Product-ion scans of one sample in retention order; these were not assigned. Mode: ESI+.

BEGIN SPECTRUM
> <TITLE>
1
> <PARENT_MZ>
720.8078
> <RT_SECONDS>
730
| 质荷比 | 相对强度 |
| --- | --- |
| 720.808 | 100 |
| 601.505 | 6 |
| 623.479 | 4 |
END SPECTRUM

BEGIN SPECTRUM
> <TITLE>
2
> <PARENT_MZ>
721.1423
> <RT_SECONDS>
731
| 质荷比 | 相对强度 |
| --- | --- |
| 721.143 | 100 |
| 623.491 | 6 |
| 685.435 | 5 |
| 467.303 | 4 |
| 601.505 | 4 |
| 719.433 | 4 |
END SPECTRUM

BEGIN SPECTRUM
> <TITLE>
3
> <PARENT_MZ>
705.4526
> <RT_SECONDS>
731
| 质荷比 | 相对强度 |
| --- | --- |
| 705.451 | 100 |
| 641.496 | 21 |
| 365.720 | 8 |
| 690.455 | 7 |
| 642.501 | 7 |
| 481.292 | 6 |
| 690.110 | 6 |
END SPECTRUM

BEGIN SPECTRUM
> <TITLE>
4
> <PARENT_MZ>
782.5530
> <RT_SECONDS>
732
| 质荷比 | 相对强度 |
| --- | --- |
| 184.070 | 100 |
| 782.554 | 38 |
| 146.978 | 29 |
| 599.491 | 21 |
| 723.479 | 17 |
| 577.505 | 12 |
| 724.485 | 11 |
| 600.488 | 7 |
| 578.509 | 5 |
| 185.073 | 3 |
| 164.986 | 2 |
| 86.096 | 2 |
| 599.430 | 2 |
END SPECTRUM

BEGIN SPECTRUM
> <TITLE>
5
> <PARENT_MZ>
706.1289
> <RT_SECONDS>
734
| 质荷比 | 相对强度 |
| --- | --- |
| 706.134 | 100 |
| 690.448 | 3 |
| 641.491 | 3 |
| 475.273 | 3 |
| 467.297 | 2 |
END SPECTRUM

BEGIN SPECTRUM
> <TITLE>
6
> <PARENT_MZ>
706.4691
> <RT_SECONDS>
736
| 质荷比 | 相对强度 |
| --- | --- |
| 706.467 | 100 |
| 641.498 | 5 |
| 409.263 | 4 |
| 496.323 | 3 |
| 563.372 | 3 |
| 438.776 | 2 |
END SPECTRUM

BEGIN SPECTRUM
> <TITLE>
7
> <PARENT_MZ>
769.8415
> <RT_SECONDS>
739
| 质荷比 | 相对强度 |
| --- | --- |
| 769.841 | 100 |
| 194.998 | 13 |
| 184.068 | 5 |
END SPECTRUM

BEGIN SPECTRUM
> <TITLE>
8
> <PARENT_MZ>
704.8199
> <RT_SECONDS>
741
| 质荷比 | 相对强度 |
| --- | --- |
| 186.119 | 100 |
| 380.247 | 92 |
| 447.290 | 85 |
| 467.295 | 85 |
| 438.280 | 83 |
| 525.344 | 59 |
| 505.316 | 58 |
| 679.456 | 52 |
| 409.255 | 49 |
END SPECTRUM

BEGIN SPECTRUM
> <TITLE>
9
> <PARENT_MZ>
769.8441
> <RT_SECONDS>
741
| 质荷比 | 相对强度 |
| --- | --- |
| 769.842 | 100 |
| 184.072 | 8 |
| 194.997 | 7 |
| 339.284 | 6 |
END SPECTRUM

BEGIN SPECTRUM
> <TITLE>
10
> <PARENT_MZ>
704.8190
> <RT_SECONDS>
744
| 质荷比 | 相对强度 |
| --- | --- |
| 438.279 | 100 |
| 447.290 | 58 |
| 563.371 | 58 |
| 496.324 | 55 |
| 467.797 | 48 |
| 679.451 | 42 |
| 467.301 | 41 |
| 701.555 | 40 |
| 380.738 | 38 |
| 701.467 | 38 |
END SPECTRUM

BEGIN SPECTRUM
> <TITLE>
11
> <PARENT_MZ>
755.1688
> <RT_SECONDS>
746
| 质荷比 | 相对强度 |
| --- | --- |
| 184.071 | 100 |
| 755.172 | 95 |
| 496.323 | 5 |
END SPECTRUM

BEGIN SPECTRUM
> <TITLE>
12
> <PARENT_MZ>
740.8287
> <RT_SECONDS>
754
| 质荷比 | 相对强度 |
| --- | --- |
| 740.832 | 100 |
| 738.616 | 13 |
| 599.493 | 8 |
| 738.507 | 7 |
| 737.496 | 7 |
END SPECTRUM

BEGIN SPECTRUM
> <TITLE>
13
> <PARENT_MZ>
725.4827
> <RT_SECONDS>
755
| 质荷比 | 相对强度 |
| --- | --- |
| 725.489 | 100 |
| 685.423 | 9 |
| 409.265 | 7 |
| 722.469 | 7 |
END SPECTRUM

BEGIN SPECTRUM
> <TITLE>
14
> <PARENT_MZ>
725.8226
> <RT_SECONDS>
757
| 质荷比 | 相对强度 |
| --- | --- |
| 725.820 | 100 |
| 685.428 | 5 |
| 686.361 | 3 |
END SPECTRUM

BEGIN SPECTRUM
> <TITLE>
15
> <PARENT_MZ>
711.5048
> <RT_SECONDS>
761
| 质荷比 | 相对强度 |
| --- | --- |
| 643.520 | 100 |
| 644.523 | 59 |
| 645.524 | 13 |
| 327.222 | 4 |
END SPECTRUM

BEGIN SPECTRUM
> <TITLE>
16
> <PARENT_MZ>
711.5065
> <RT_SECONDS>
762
| 质荷比 | 相对强度 |
| --- | --- |
| 643.518 | 100 |
| 644.525 | 37 |
| 645.531 | 10 |
| 643.433 | 5 |
END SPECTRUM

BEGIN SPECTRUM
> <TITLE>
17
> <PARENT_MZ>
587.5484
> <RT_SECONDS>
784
| 质荷比 | 相对强度 |
| --- | --- |
| 587.548 | 100 |
| 587.430 | 1 |
| 587.381 | 1 |
| 587.343 | 1 |
END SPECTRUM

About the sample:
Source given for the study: food metagenome
Acquired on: maXis
Material: Soybean_derived_products
Setting: solid material, frozen
Method: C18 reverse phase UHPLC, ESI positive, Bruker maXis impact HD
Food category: food_source_plant
Extract: ethanol-water (19:1)
Title: GFOP - Food - Beverage - Data set 1
Tags: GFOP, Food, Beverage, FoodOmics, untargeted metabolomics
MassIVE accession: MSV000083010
